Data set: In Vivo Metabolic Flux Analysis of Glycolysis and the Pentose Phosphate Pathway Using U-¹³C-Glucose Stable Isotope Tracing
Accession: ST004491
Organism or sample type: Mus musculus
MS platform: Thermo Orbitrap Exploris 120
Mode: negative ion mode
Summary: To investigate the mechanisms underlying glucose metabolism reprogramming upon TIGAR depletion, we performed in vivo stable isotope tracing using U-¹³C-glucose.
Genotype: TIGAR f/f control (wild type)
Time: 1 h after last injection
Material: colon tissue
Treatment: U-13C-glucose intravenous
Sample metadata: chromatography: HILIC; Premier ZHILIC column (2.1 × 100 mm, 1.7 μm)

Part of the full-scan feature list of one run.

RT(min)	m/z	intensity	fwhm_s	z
6.03	516.9730	2.4e6	3	2
6.03	217.0030	2.2e6	3	1
6.03	134.0472	1.8e6	1	1
6.03	587.9790	3.1e6	4	1
6.04	111.0088	4.7e6	2	-
6.04	565.9552	1.7e6	4	1
6.04	191.0197	1.1e7	2	-
6.04	134.0473	1.8e6	2	1
6.06	527.9704	2.6e6	6	1
6.07	116.9286	1.7e6	2	-
6.07	192.0231	2.0e6	4	-
6.08	96.9601	2.9e6	2	-
6.08	356.9898	2.1e6	2	1
6.09	259.0224	2.0e7	2	1
6.09	519.0522	4.1e6	2	1
6.09	358.9477	3.9e6	2	1
6.09	111.0089	5.1e6	2	-
6.10	111.0088	5.0e6	4	-
6.10	192.0231	2.1e6	2	-
6.12	133.0143	7.2e6	2	1
6.12	194.9058	4.3e6	7	-
6.12	116.9286	2.5e6	4	-
6.14	317.0991	1.9e6	2	1
6.15	133.0143	6.5e6	3	-
6.15	116.9286	2.6e6	2	-
6.16	271.0572	6.3e6	2	1
6.16	115.0037	2.8e6	12	-
6.18	402.0109	2.1e6	3	1
6.18	338.0665	3.1e6	2	1
6.19	386.0334	1.7e6	2	1
6.19	116.9286	2.6e6	2	-
6.20	133.0143	6.0e6	1	-
6.20	116.9286	2.8e6	2	-
6.21	194.9058	4.5e6	10	-
6.21	133.0143	5.7e6	7	-
6.22	116.9286	2.6e6	3	-
6.23	111.0088	7.2e6	4	-
6.24	192.0231	3.0e6	5	-
6.25	742.0683	3.9e6	3	1
6.25	354.0612	2.9e6	2	1
6.25	111.0088	7.2e6	2	-
6.28	482.9612	3.2e7	3	1
6.28	504.9435	2.1e6	4	1
6.28	402.9949	1.8e6	4	1
6.29	116.9286	1.9e6	4	-
6.32	452.9297	3.5e6	2	1
6.32	78.9590	2.6e6	2	-
6.32	353.0044	2.6e7	3	1
6.32	707.0161	4.5e6	2	1
6.32	374.9863	2.5e6	3	1
6.33	652.0464	4.6e6	3	1
6.33	111.0088	9.3e6	3	1
6.34	192.0231	4.1e6	8	-
6.34	78.9590	6.4e6	2	-
6.34	196.8948	3.7e6	3	-
6.34	166.9751	1.8e6	3	1
6.36	78.9590	6.1e6	2	-
6.37	442.0171	6.1e6	4	1
6.37	133.0143	3.8e6	7	1
6.37	116.9286	2.6e6	6	-
6.39	194.9058	3.6e6	4	-
6.42	111.0087	7.4e6	2	-
6.43	669.0586	1.7e6	6	1
6.45	111.0088	1.0e7	4	-
6.45	667.0644	3.9e6	6	1
6.45	112.0121	1.7e6	6	1
6.45	191.0197	2.7e7	18	1
6.46	614.1543	1.8e6	5	1
6.46	272.0888	2.1e6	4	1
6.47	611.1445	6.0e7	5	1
6.47	305.0687	1.1e7	4	2
6.47	304.0609	2.8e6	4	-
6.48	173.0092	1.8e6	3	1
6.48	579.0270	5.1e6	3	1
6.48	581.0336	2.0e6	3	-
6.49	582.0370	2.0e6	3	1
6.50	111.0088	8.5e6	2	-
6.50	633.1268	3.2e6	8	1
6.51	194.9058	3.3e6	1	-
6.51	133.0143	3.1e6	5	-
6.51	116.9286	2.2e6	2	-
6.52	111.0088	5.3e6	2	-
6.53	194.9058	4.4e6	1	-
6.53	116.9286	2.7e6	1	-
6.54	133.0143	3.1e6	3	-
6.55	116.9286	3.0e6	2	-
6.57	133.0143	2.6e6	3	-
6.59	194.9058	5.0e6	4	-
6.60	116.9286	3.1e6	2	-
6.61	194.9058	5.1e6	1	-
6.63	194.9058	5.1e6	1	-
6.64	116.9286	3.2e6	4	-
6.68	194.9058	5.1e6	4	-
6.69	116.9286	3.2e6	5	-
6.74	116.9286	3.2e6	2	-
6.74	194.9058	5.2e6	2	1
6.75	116.9285	3.0e6	2	-
6.79	194.9058	5.1e6	5	-
6.85	116.9286	3.0e6	3	-
6.88	116.9286	2.9e6	1	-
6.89	194.9058	5.0e6	4	-
6.91	194.9058	5.0e6	1	-
6.92	116.9286	3.0e6	2	-
6.94	194.9058	5.1e6	3	-
6.95	116.9286	3.0e6	2	-
6.97	116.9286	3.0e6	1	-
7.02	116.9286	3.2e6	3	-
7.09	194.9058	5.3e6	6	-
7.11	116.9286	3.3e6	2	-
7.15	116.9286	3.3e6	3	-
7.17	521.9835	1.9e6	11	1
7.17	194.9058	6.3e6	9	-
7.18	116.9286	3.4e6	6	-
7.26	116.9286	3.0e6	1	-
7.36	116.9286	3.1e6	3	-
7.46	116.9286	3.0e6	5	-
7.53	116.9286	3.0e6	6	-
7.62	116.9286	2.9e6	2	-
7.65	116.9286	2.8e6	3	-
7.74	116.9286	2.8e6	1	-
7.77	116.9286	2.8e6	1	-
7.81	116.9286	2.8e6	4	-
7.85	116.9286	2.7e6	1	-
7.88	116.9286	2.7e6	6	-
7.95	116.9286	2.5e6	1	-
7.99	116.9286	2.7e6	2	-
8.00	116.9286	2.7e6	4	-
8.06	116.9286	2.5e6	1	-
8.07	116.9286	2.6e6	3	-
8.09	194.9059	2.4e6	15	-
8.19	116.9286	2.5e6	2	-
8.36	116.9286	2.4e6	2	-
8.37	116.9286	2.5e6	2	-
8.39	116.9286	2.4e6	2	-
8.44	116.9286	2.4e6	3	-
8.47	116.9286	2.5e6	3	-
8.59	116.9286	2.5e6	8	-
8.67	116.9286	2.4e6	4	-
8.73	116.9286	2.4e6	4	-
8.79	116.9286	2.4e6	7	-
8.89	116.9286	2.4e6	2	-
8.94	116.9286	2.4e6	6	-
9.08	116.9286	2.1e6	1	-
9.17	116.9286	2.4e6	8	-
9.24	116.9286	2.3e6	2	-
9.32	116.9286	2.2e6	1	-
9.35	116.9286	2.3e6	2	-
9.39	116.9286	2.1e6	2	-
9.46	116.9286	2.2e6	3	-
9.49	116.9286	2.2e6	2	-
